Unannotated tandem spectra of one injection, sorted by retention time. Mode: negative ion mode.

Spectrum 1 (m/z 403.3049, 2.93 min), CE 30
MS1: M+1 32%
++++ >60%: 403.308
++ 5-25%: 135.832	145.910	350.989

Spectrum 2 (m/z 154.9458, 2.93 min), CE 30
++++ >60%: 154.946
+ <5%: 72.991	84.039

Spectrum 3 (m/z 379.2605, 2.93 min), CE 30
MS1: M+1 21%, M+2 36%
++++ >60%: 198.048
+++ 25-60%: 283.265	314.874
++ 5-25%: 100.925	134.102	304.201

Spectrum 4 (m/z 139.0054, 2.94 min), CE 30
++++ >60%: 96.958
+++ 25-60%: 139.005
+ <5%: 76.086	83.916

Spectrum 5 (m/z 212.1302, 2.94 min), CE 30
++++ >60%: 148.111
+++ 25-60%: 92.049	141.000	146.096
++ 5-25%: 134.026	136.042	156.011

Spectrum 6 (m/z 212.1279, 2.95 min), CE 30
++++ >60%: 148.111
+++ 25-60%: 92.049	141.000	146.096
++ 5-25%: 136.042	156.011

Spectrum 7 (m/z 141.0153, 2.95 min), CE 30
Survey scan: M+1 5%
++++ >60%: 73.417	103.274	128.105

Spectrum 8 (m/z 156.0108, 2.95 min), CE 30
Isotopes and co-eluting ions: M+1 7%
++++ >60%: 156.011
+++ 25-60%: 92.049
+ <5%: 78.972	79.980

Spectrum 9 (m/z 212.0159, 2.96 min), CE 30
++++ >60%: 148.111
+++ 25-60%: 92.049	141.000	146.096
++ 5-25%: 134.026	136.042	156.011

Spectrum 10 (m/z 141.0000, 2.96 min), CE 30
++++ >60%: 85.620

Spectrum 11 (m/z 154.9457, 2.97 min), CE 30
++++ >60%: 154.946
+ <5%: 72.991

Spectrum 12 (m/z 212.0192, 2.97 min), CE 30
++++ >60%: 148.111
+++ 25-60%: 92.049	141.000	146.096
++ 5-25%: 136.042	156.010

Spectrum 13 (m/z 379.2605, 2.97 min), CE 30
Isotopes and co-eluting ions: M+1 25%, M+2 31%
++++ >60%: 198.048
+++ 25-60%: 283.265	314.870
++ 5-25%: 81.024	93.132	274.882	309.678

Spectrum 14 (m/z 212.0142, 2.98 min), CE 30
++++ >60%: 148.112
+++ 25-60%: 92.049	141.000	146.096
++ 5-25%: 134.026	136.042	156.011

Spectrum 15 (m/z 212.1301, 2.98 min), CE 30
++++ >60%: 148.112
+++ 25-60%: 92.049	141.000	146.096
++ 5-25%: 134.026	136.042	156.011

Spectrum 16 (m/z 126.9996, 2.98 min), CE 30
++++ >60%: 97.662	101.673	124.185

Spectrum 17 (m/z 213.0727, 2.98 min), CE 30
++++ >60%: 149.115
+++ 25-60%: 147.099
++ 5-25%: 92.049	93.052	136.042	137.046	141.000	142.003	156.011	157.014

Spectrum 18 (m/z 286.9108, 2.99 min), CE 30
++++ >60%: 232.923
++ 5-25%: 214.912

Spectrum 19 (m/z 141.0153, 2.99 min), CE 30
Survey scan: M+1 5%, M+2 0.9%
++++ >60%: 109.556

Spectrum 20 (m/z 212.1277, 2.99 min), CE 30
++++ >60%: 148.111
+++ 25-60%: 92.049	141.000	146.096
++ 5-25%: 136.042	156.011

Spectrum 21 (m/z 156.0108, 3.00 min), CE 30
++++ >60%: 156.011
+++ 25-60%: 92.049
+ <5%: 78.972	79.979

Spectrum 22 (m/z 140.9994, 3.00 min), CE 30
++++ >60%: 78.017	89.091

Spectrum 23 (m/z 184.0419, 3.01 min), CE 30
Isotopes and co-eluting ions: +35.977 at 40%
++++ >60%: 184.042
++ 5-25%: 76.968
+ <5%: 94.979	96.979	166.031

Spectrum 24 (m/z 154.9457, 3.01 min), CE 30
++++ >60%: 154.946
+ <5%: 72.991	87.030	95.021	101.071	148.128

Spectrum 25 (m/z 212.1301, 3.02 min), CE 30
++++ >60%: 148.112
+++ 25-60%: 92.049	141.000	146.096
++ 5-25%: 134.026	136.042	156.011

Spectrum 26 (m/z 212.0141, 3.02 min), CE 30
++++ >60%: 148.112
+++ 25-60%: 92.049	141.000	146.096
++ 5-25%: 134.027	136.042	156.011	198.149

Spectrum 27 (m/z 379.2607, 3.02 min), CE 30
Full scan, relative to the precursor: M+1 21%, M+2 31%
++++ >60%: 283.263
+++ 25-60%: 281.247	314.874
++ 5-25%: 70.901	169.984	194.953

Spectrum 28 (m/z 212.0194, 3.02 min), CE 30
++++ >60%: 148.111
+++ 25-60%: 92.049	141.000	146.096
++ 5-25%: 136.042	156.011

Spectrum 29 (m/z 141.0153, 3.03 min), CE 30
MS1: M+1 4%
++++ >60%: 141.019

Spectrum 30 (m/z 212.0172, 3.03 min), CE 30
++++ >60%: 148.111
+++ 25-60%: 92.049	141.000	146.096
++ 5-25%: 136.042	156.011
+ <5%: 134.026

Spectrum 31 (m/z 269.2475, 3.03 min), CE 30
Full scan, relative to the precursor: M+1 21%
++++ >60%: 269.247
+ <5%: 269.318

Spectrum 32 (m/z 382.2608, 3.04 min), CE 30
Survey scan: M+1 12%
++++ >60%: 93.833	98.357	102.394	153.663	226.173	284.266	309.537	318.790

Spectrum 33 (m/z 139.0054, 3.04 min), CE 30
++++ >60%: 96.958
+++ 25-60%: 139.005

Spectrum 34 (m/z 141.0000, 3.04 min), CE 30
++++ >60%: 77.214	78.824	81.299

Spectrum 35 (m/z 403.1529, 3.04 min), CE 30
++++ >60%: 197.860	197.881
+++ 25-60%: 86.023	102.883	359.844

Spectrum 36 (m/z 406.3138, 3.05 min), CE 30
++++ >60%: 70.356	72.680	88.740	231.732	329.438	379.936

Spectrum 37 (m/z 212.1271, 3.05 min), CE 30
++++ >60%: 148.112
+++ 25-60%: 92.049	141.000	146.096
++ 5-25%: 134.027	136.042	156.011

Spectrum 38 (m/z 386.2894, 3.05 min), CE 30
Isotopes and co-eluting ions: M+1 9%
++++ >60%: 79.363	85.230	95.539	128.476	203.791	381.252

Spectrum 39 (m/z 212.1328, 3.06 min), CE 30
++++ >60%: 148.112
+++ 25-60%: 92.049	141.000	146.096
++ 5-25%: 136.042	156.011
+ <5%: 134.026

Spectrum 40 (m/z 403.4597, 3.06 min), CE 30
++++ >60%: 203.212
+++ 25-60%: 85.726	138.163	147.089

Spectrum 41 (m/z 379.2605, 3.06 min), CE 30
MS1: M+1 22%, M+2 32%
++++ >60%: 98.800	131.752	196.636	201.697	260.953	270.743

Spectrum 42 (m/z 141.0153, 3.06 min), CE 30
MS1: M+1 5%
++++ >60%: 77.802	86.501	120.921

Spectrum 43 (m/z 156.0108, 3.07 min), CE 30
++++ >60%: 156.011
+++ 25-60%: 92.049
+ <5%: 78.972	79.980

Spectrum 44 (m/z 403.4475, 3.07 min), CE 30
++++ >60%: 76.189	180.491	387.286

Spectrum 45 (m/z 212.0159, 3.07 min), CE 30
++++ >60%: 148.112
+++ 25-60%: 92.049	136.042	141.000	146.096
++ 5-25%: 156.011
+ <5%: 134.026

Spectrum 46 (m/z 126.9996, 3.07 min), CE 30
++++ >60%: 74.963	76.083	92.059	100.983	113.947	116.928	118.078	119.052	123.038

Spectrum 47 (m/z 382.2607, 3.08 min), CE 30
++++ >60%: 201.369
+++ 25-60%: 110.031	159.525	282.895

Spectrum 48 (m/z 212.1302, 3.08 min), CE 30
++++ >60%: 148.111
+++ 25-60%: 92.049	141.000	146.096
++ 5-25%: 136.042	156.011

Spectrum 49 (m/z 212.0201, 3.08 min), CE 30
++++ >60%: 148.112
+++ 25-60%: 92.049	141.000	146.096
++ 5-25%: 136.042	156.011
+ <5%: 134.027

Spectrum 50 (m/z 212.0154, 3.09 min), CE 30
++++ >60%: 148.112
+++ 25-60%: 92.049	136.042	141.000	146.096
++ 5-25%: 134.027	156.011

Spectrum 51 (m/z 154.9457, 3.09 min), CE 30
++++ >60%: 154.946
+ <5%: 72.991

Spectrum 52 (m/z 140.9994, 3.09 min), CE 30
++++ >60%: 109.612	117.515

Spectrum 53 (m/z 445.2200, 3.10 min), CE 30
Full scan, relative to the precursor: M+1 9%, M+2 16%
++++ >60%: 75.776	100.794	179.773	182.318	187.474	204.212	331.266

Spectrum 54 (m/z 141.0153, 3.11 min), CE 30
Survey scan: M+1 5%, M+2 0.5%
++++ >60%: 70.965	73.896	73.947	95.012	98.948	103.918	111.136	111.975	115.979	133.134

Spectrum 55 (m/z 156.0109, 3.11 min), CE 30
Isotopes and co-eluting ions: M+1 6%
++++ >60%: 156.011
+++ 25-60%: 92.049
+ <5%: 78.972	79.980

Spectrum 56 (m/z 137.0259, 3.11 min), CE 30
++++ >60%: 94.979
++ 5-25%: 115.870

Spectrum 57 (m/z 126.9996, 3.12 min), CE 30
++++ >60%: 83.746

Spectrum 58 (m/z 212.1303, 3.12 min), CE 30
++++ >60%: 148.112
+++ 25-60%: 92.049	141.000	146.096
++ 5-25%: 134.026	136.042	156.011

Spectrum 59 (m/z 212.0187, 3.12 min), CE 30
++++ >60%: 148.112
+++ 25-60%: 92.049	141.000	146.096
++ 5-25%: 134.027	136.042	156.011

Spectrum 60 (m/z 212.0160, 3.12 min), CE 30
++++ >60%: 148.112
+++ 25-60%: 92.049	141.000	146.096
++ 5-25%: 136.042	156.011
+ <5%: 134.026

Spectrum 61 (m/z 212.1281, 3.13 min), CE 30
++++ >60%: 148.112
+++ 25-60%: 92.049	141.000	146.096
++ 5-25%: 134.026	136.042	156.011

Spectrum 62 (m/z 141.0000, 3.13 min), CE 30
++++ >60%: 73.580	97.660	123.834

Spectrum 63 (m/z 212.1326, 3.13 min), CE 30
++++ >60%: 148.112
+++ 25-60%: 92.049	141.000	146.096
++ 5-25%: 136.042	156.011	212.136
+ <5%: 134.026

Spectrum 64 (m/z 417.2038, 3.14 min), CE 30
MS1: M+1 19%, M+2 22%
++++ >60%: 75.059	252.899	304.213	316.876

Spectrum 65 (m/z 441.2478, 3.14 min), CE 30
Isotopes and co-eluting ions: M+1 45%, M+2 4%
++++ >60%: 381.227
++ 5-25%: 311.150	358.890
+ <5%: 194.938

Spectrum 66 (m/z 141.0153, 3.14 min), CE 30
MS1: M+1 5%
++++ >60%: 84.309	89.554	103.975

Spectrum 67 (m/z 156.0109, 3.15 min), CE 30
++++ >60%: 156.011
+++ 25-60%: 92.049
+ <5%: 78.972	79.980

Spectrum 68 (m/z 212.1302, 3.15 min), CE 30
++++ >60%: 148.112
+++ 25-60%: 92.049	136.042	141.000	146.096
++ 5-25%: 156.011

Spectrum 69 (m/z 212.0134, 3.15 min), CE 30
++++ >60%: 148.112
+++ 25-60%: 92.049	141.000	146.096
++ 5-25%: 136.042	156.011
+ <5%: 134.026

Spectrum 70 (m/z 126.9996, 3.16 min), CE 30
++++ >60%: 70.692	83.479	110.396

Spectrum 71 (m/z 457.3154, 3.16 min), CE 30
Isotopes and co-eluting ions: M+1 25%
++++ >60%: 392.849
+++ 25-60%: 201.796
++ 5-25%: 172.956	199.243	423.096

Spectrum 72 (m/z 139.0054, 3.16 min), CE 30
++++ >60%: 96.959
+++ 25-60%: 139.005
+ <5%: 85.596	109.348

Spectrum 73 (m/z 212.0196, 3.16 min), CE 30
++++ >60%: 148.112
+++ 25-60%: 92.049	141.000	146.096
++ 5-25%: 134.026	136.042	156.011

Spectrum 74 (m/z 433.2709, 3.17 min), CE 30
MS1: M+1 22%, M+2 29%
++++ >60%: 197.541
++ 5-25%: 79.152	79.618	82.155	293.867	371.701

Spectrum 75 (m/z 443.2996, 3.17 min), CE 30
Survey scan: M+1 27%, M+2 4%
++++ >60%: 383.228
+++ 25-60%: 392.851
++ 5-25%: 89.239	121.581	129.358	143.378	170.523	196.691	304.209

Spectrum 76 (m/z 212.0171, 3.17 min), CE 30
++++ >60%: 148.112
+++ 25-60%: 92.049	141.000	146.096
++ 5-25%: 136.042	156.011
+ <5%: 134.027

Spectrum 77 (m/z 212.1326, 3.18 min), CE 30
++++ >60%: 148.112
+++ 25-60%: 92.049	141.000	146.096
++ 5-25%: 136.042	156.011
+ <5%: 134.026

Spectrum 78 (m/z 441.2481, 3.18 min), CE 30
++++ >60%: 441.250
+++ 25-60%: 381.228
++ 5-25%: 276.943	283.264	311.147	353.152	358.887	399.238
+ <5%: 74.033	164.061

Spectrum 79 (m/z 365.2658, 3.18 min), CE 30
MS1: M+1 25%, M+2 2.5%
++++ >60%: 283.263
++ 5-25%: 365.266

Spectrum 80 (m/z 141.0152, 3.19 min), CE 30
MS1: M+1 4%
++++ >60%: 100.440	115.590	137.122

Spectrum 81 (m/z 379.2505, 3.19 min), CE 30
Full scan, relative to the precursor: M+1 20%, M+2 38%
++++ >60%: 283.263

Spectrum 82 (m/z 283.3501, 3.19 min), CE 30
++++ >60%: 283.263
+ <5%: 283.187	283.321

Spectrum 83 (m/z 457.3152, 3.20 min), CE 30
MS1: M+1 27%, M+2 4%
++++ >60%: 154.946	172.956
++ 5-25%: 208.255	283.261

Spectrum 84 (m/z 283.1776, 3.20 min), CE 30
++++ >60%: 70.814

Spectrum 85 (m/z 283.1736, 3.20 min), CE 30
++++ >60%: 70.814

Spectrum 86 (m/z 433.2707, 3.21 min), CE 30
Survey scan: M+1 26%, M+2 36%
++++ >60%: 283.263
+++ 25-60%: 127.000	198.801	351.249
++ 5-25%: 198.782	365.267	371.409	372.972

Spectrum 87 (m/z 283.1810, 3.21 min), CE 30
++++ >60%: 70.814

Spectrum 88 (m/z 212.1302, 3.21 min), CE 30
++++ >60%: 148.112
+++ 25-60%: 92.049	141.000	146.096
++ 5-25%: 136.042	156.011

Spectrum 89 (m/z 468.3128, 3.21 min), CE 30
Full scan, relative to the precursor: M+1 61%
++++ >60%: 283.263

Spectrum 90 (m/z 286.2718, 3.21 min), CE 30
++++ >60%: 286.272
+ <5%: 197.507

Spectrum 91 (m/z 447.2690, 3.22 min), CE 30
++++ >60%: 283.263
+++ 25-60%: 365.265
++ 5-25%: 141.015

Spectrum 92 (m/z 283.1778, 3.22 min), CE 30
++++ >60%: 70.814

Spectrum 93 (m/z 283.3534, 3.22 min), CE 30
++++ >60%: 70.814

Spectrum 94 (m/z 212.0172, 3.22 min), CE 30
++++ >60%: 148.112
+++ 25-60%: 92.049	141.000	146.096
++ 5-25%: 134.027	136.042	156.011

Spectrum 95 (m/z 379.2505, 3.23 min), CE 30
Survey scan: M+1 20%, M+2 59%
++++ >60%: 283.263

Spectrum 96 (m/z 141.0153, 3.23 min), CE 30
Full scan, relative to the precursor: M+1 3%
++++ >60%: 84.532	89.083	101.842	121.481	122.075

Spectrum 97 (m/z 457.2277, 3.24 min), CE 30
++++ >60%: 154.946	172.956
++ 5-25%: 283.263	392.852

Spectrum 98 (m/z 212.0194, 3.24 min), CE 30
++++ >60%: 148.112
+++ 25-60%: 92.049	136.042	141.000	146.096
++ 5-25%: 134.026	156.011

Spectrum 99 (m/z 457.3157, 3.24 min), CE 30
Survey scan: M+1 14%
++++ >60%: 154.946	172.957
++ 5-25%: 283.263	304.211	392.849
+ <5%: 135.885

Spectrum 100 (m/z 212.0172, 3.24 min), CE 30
++++ >60%: 148.112
+++ 25-60%: 92.049	141.000	146.096
++ 5-25%: 134.026	136.042	156.011

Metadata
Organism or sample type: Homo sapiens
Mass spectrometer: Thermo Q Exactive Plus Orbitrap
Method: CSH, negative mode
Time: time point 3
Material: jejunum lumen supernatant
Sample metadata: factor: Time point 3
Title: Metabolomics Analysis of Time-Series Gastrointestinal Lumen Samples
